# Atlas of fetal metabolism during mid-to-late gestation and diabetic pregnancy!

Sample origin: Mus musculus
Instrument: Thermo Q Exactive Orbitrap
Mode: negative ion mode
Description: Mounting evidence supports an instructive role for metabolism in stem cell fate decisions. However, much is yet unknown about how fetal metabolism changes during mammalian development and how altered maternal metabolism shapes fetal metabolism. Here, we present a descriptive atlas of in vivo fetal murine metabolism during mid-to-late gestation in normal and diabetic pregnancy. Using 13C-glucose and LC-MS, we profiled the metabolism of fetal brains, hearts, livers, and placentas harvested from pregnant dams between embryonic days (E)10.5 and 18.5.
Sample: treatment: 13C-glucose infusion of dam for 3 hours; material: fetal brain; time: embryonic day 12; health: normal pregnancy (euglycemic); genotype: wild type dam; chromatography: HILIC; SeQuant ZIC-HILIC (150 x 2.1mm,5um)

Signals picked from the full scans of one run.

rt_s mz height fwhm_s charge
135 139.0054 5.6e4 84 -
135 149.0261 5.5e4 37 -
135 204.1227 3.5e4 25 -
135 171.0548 3.0e4 41 -
135 189.0290 2.8e4 31 -
138 121.0151 2.1e5 13 -
138 121.0455 1.8e5 9 -
138 206.1383 1.4e5 37 -
138 182.8985 1.0e5 16 -
138 186.0835 1.0e5 47 -
138 186.0461 7.9e4 22 -
138 186.1791 6.8e4 37 -
138 266.1266 5.9e4 22 -
138 189.0752 3.9e4 28 -
138 126.0544 3.3e4 53 -
138 222.0889 3.2e4 47 -
142 77.0379 1.5e5 34 -
142 296.0809 1.3e5 34 -
142 293.1453 9.9e4 22 -
142 186.1031 6.6e4 28 -
142 232.1177 6.0e4 53 -
142 99.0435 5.9e4 44 -
142 188.0336 4.2e4 37 -
142 366.1306 3.4e4 19 -
142 672.4004 3.3e4 41 -
142 142.1220 3.3e4 44 -
142 185.0440 2.6e4 62 -
145 176.0371 2.5e5 41 1
145 121.0098 2.0e5 25 -
145 121.0218 1.6e5 28 -
145 280.3178 1.1e5 15 -
145 121.0350 1.0e5 41 -
145 186.1415 7.6e4 41 -
145 99.0072 4.9e4 53 -
145 173.0341 4.4e4 38 -
145 276.1440 3.4e4 53 -
145 632.3027 2.2e4 19 -
148 121.0114 2.6e5 25 -
148 121.0465 1.8e5 31 -
148 188.9848 1.7e5 15 -
148 142.9558 1.3e5 22 -
148 241.0817 1.1e5 31 -
148 154.9969 7.3e4 16 -
148 184.9664 5.1e4 28 -
148 93.0330 4.0e4 44 -
148 144.9529 3.8e4 19 -
148 277.0584 3.5e4 22 -
148 183.0647 3.0e4 12 -
151 170.9953 2.2e5 155 -
151 121.0384 1.9e5 25 -
151 130.9295 1.3e5 25 -
151 123.9005 1.1e5 28 -
151 114.9347 1.0e5 22 -
151 121.0077 9.0e4 28 -
151 121.0187 9.0e4 34 -
151 237.0902 8.7e4 90 -
151 186.0439 8.3e4 37 -
151 132.8662 6.8e4 28 -
151 132.9276 6.5e4 25 -
151 125.8986 4.3e4 22 -
151 182.9953 3.5e4 82 -
151 242.9816 3.4e4 34 -
154 105.9343 7.3e4 34 -
154 186.1040 6.1e4 50 -
154 116.9327 4.9e4 22 -
154 190.0165 2.8e4 34 -
154 166.0211 2.2e4 59 -
154 161.0804 1.9e4 38 -
154 127.0132 1.9e4 85 -
154 227.1277 1.8e4 31 -
157 182.9544 9.4e4 75 -
157 210.0063 5.5e4 28 -
157 182.9735 3.0e4 107 -
157 304.0773 2.9e4 28 -
157 248.0867 2.8e4 37 -
157 130.0131 2.6e4 19 -
157 127.0497 2.5e4 28 -
157 428.2018 2.0e4 16 -
160 151.0496 1.0e5 28 -
160 174.1120 4.6e4 34 -
160 316.1537 2.5e4 19 -
160 295.0811 1.8e4 13 -
163 208.0940 1.7e5 50 -
163 144.0649 5.9e4 50 -
163 180.0322 3.7e4 31 -
163 197.0214 2.0e4 19 -
167 177.0213 1.1e5 35 -
167 137.0340 5.3e4 41 -
167 397.1993 5.0e4 50 -
167 360.0775 3.3e4 31 -
167 178.0250 2.6e4 28 -
167 419.1817 2.1e4 13 -
170 138.0544 5.9e4 44 -
170 186.1797 5.9e4 13 -
170 145.0238 5.1e4 31 -
170 151.0054 4.9e4 28 -
170 113.0340 3.7e4 38 -
170 217.1180 3.3e4 44 -
170 186.0758 3.2e4 56 -
170 136.0137 2.8e4 25 -
